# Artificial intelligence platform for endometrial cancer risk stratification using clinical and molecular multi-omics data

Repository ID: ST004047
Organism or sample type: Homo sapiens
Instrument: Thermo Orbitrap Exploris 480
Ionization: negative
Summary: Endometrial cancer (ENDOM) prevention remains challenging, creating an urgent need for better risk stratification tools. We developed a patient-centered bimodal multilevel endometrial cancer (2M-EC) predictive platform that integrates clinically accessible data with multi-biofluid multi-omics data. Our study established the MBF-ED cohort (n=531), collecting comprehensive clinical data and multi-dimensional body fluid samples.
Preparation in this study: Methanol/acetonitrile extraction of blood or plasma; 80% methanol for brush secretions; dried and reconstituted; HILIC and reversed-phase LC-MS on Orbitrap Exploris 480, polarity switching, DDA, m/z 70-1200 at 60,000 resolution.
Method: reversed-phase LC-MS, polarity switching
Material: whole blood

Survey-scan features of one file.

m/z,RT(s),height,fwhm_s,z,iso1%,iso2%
455.228,410,1.6e6,4,-,-,-
581.296,410,7.2e5,4,-,-,-
553.302,410,6.1e5,3,-,-,-
116.929,411,3.9e6,4,-,-,-
252.073,411,2.4e6,4,-,-,-
239.075,412,4.5e6,7,2,22,-
597.235,412,1.8e6,15,1,43,-
379.195,412,1.2e6,7,-,-,-
477.162,412,1.0e6,7,1,26,-
271.228,412,8.7e5,6,-,-,-
461.290,412,7.4e5,3,-,-,-
209.154,412,6.1e5,10,-,-,-
451.177,412,3.3e6,4,1,20,-
454.152,412,2.6e6,4,1,25,-
269.137,412,2.2e6,3,1,19,-
221.155,412,1.9e6,4,-,-,-
487.343,412,1.5e6,4,1,34,-
181.087,412,1.3e6,3,-,-,-
137.097,412,1.1e6,5,-,-,-
265.144,413,7.0e6,4,1,15,-
287.126,413,1.5e6,4,-,-,-
272.111,413,1.4e6,4,-,-,-
344.658,413,1.1e6,3,-,-,-
652.344,413,1.1e6,5,1,33,-
461.239,413,8.0e5,4,-,-,-
375.216,413,7.2e5,3,-,-,-
557.255,413,7.0e5,3,-,-,-
641.354,414,2.4e6,4,1,41,-
250.070,414,1.7e6,8,-,-,-
344.157,414,1.5e6,7,-,-,-
353.173,414,1.3e6,3,-,-,-
676.419,414,1.2e6,4,1,33,-
233.079,414,1.2e6,9,-,-,-
223.050,414,7.5e5,7,-,-,-
353.233,414,6.8e5,7,-,-,-
417.213,414,2.1e6,5,1,28,-
302.660,414,1.8e6,7,2,39,-
495.261,414,1.6e6,9,1,30,-
320.173,414,1.1e6,5,2,33,-
359.190,414,9.4e5,5,-,-,-
244.163,414,7.8e5,7,-,-,-
663.337,414,6.8e5,4,-,-,-
245.067,415,4.1e6,7,2,33,-
223.170,415,4.0e6,4,1,14,-
397.169,415,3.2e6,5,1,24,-
226.067,415,9.6e5,6,-,-,-
141.092,415,8.4e5,4,-,-,-
471.242,416,7.2e6,4,1,26,-
313.119,416,3.3e6,5,1,18,-
163.076,416,2.5e6,4,1,13,-
155.027,416,2.3e6,4,-,-,-
596.287,416,9.8e5,3,1,36,-
157.024,416,8.7e5,3,-,-,-
116.928,416,5.1e6,7,-,-,-
132.030,416,1.6e6,5,-,-,-
422.230,416,9.1e5,4,-,-,-
277.181,416,7.9e5,5,-,-,-
505.302,416,7.2e5,6,-,-,-
92.928,416,6.6e5,4,-,-,-
493.244,416,6.1e5,4,-,-,-
243.160,417,5.6e6,7,-,-,-
465.138,417,3.5e6,5,-,-,-
545.204,417,3.1e6,9,1,38,-
287.612,417,1.9e6,7,2,42,-
309.171,417,1.7e6,4,1,16,-
264.891,417,1.7e6,4,-,-,-
267.124,417,1.2e6,5,-,-,-
203.082,417,1.0e6,24,-,-,-
300.200,417,9.7e5,3,-,-,-
211.170,417,9.4e5,5,-,-,-
709.378,417,8.5e5,5,1,39,-
382.203,417,8.0e5,3,-,-,-
399.221,417,7.3e5,3,-,-,-
291.160,417,6.8e5,7,-,-,-
266.889,418,2.1e6,4,-,-,-
404.213,418,1.7e6,7,2,44,-
387.254,418,1.6e6,5,1,26,-
240.082,418,1.2e6,11,-,-,-
248.098,418,1.1e6,9,-,-,-
223.134,418,1.1e6,5,-,-,-
460.292,418,6.0e5,4,-,-,-
471.311,418,6.0e5,7,1,42,-
211.134,418,3.4e6,5,1,14,-
115.076,418,2.6e6,5,-,-,-
465.249,418,2.2e6,5,-,-,-
496.273,418,1.2e6,3,-,-,-
336.657,418,9.2e5,8,-,-,-
469.226,419,5.4e6,5,1,23,-
253.108,419,3.5e6,5,1,11,-
485.327,419,3.0e6,5,1,37,-
299.186,419,1.2e6,5,-,-,-
225.111,419,7.3e5,3,-,-,-
580.273,419,6.8e5,3,-,-,-
83.025,420,3.8e6,22,-,-,-
265.108,420,2.1e6,7,1,19,-
476.263,420,1.8e6,4,-,-,-
282.628,420,1.5e6,5,2,31,-
577.299,420,1.4e6,5,1,28,-
237.149,420,1.1e6,4,-,-,-
555.291,420,9.8e5,4,-,-,-
209.118,420,9.7e5,5,-,-,-
449.244,420,9.3e5,4,-,-,-
345.165,420,9.2e5,8,2,29,-
579.263,420,7.2e5,5,-,-,-
221.118,420,6.4e5,7,-,-,-
199.170,420,3.1e6,4,1,12,-
415.216,420,2.9e6,5,1,35,-
277.142,420,2.4e6,4,1,19,-
407.280,420,2.2e6,4,1,31,-
213.149,420,1.7e6,4,-,-,-
459.274,420,1.6e6,4,-,-,-
269.176,420,1.4e6,5,-,-,-
487.273,420,1.2e6,4,-,-,-
535.235,420,1.1e6,4,1,32,-
501.322,420,7.6e5,5,-,-,-
427.216,421,4.0e6,5,1,27,-
482.183,421,2.9e6,4,1,21,-
479.208,421,2.1e6,5,1,29,-
249.111,421,1.8e6,3,-,-,-
466.198,421,1.3e6,3,-,-,-
213.067,421,9.2e5,3,-,-,-
491.286,421,6.4e5,3,-,-,-
207.139,422,3.0e6,4,1,16,-
335.223,422,2.4e6,7,1,26,-
267.160,422,2.2e6,8,1,24,-
528.177,422,1.2e6,4,-,-,-
317.212,422,1.2e6,4,-,-,-
441.213,422,8.7e5,5,-,-,-
356.673,422,8.2e5,5,-,-,-
466.257,422,2.3e6,4,1,19,-
323.186,422,2.1e6,6,1,32,-
489.269,422,1.6e6,7,-,-,-
265.181,422,1.4e6,3,-,-,-
399.184,422,1.3e6,5,-,-,-
493.280,422,1.2e6,5,1,29,-
265.063,422,8.5e5,9,-,-,-
305.175,422,7.4e5,5,-,-,-
625.360,422,7.1e5,3,1,49,-
544.172,422,7.1e5,4,-,-,-
478.198,423,2.3e6,4,-,-,-
92.928,423,8.1e5,3,-,-,-
466.141,423,7.7e5,8,-,-,-
255.079,423,6.7e5,4,-,-,-
594.341,423,6.5e5,4,1,53,-
92.294,423,6.1e5,3,-,-,-
389.270,424,6.3e6,5,1,26,-
191.108,424,4.4e6,4,1,15,-
195.139,424,2.6e6,3,-,-,-
392.692,424,2.4e6,5,2,53,-
239.129,424,1.9e6,3,-,-,-
533.180,424,1.5e6,4,1,28,-
200.012,424,1.3e6,4,-,-,-
325.202,424,1.3e6,5,-,-,-
449.131,424,1.1e6,5,-,-,-
615.182,424,7.3e5,4,-,-,-
329.176,424,6.9e5,3,-,-,-
273.109,424,6.2e5,6,-,-,-
407.244,424,5.9e6,4,1,27,-
761.337,424,3.9e6,3,1,51,18
121.029,424,3.4e6,24,-,-,-
537.250,424,3.1e6,7,1,35,15
427.132,424,3.0e6,5,1,23,37
603.222,424,2.0e6,5,1,41,-
437.161,424,1.9e6,5,1,37,-
195.175,424,1.8e6,4,-,-,-
237.186,424,1.6e6,4,1,17,-
471.223,424,1.5e6,3,1,26,-
127.001,424,1.5e6,80,-,-,-
309.171,424,1.2e6,6,-,-,-
786.391,424,1.2e6,5,1,46,-
493.205,424,9.6e5,5,-,-,-
433.280,424,9.4e5,4,-,-,-
312.836,424,9.0e5,4,-,-,-
739.355,424,7.8e5,3,-,-,-
163.076,425,6.9e6,4,-,-,-
225.059,425,4.7e6,9,2,25,-
387.254,425,4.0e6,4,1,28,-
295.131,425,2.9e6,4,-,-,-
310.838,425,2.1e6,4,-,-,-
313.238,425,1.5e6,4,-,-,-
351.164,425,1.3e6,9,1,22,-
308.840,425,1.0e6,4,-,-,-
253.615,425,8.5e5,5,-,-,-
93.071,425,8.1e5,3,-,-,-
119.086,425,6.8e5,3,-,-,-
116.929,426,4.0e6,5,-,-,-
281.248,426,1.7e6,4,-,-,-
333.207,426,1.3e6,5,-,-,-
473.218,426,3.8e6,3,1,28,-
451.306,426,1.0e6,4,-,-,-
445.296,426,9.0e5,4,-,-,-
304.152,426,7.2e5,5,-,-,-
507.163,426,6.5e5,10,-,-,-
491.321,426,6.4e5,7,-,-,-
241.181,426,6.3e5,5,-,-,-
596.355,426,6.1e5,5,-,-,-
253.144,427,4.1e6,3,1,14,-
277.181,427,2.6e6,4,1,23,-
115.076,427,2.3e6,3,-,-,-
249.111,427,2.1e6,7,-,-,-
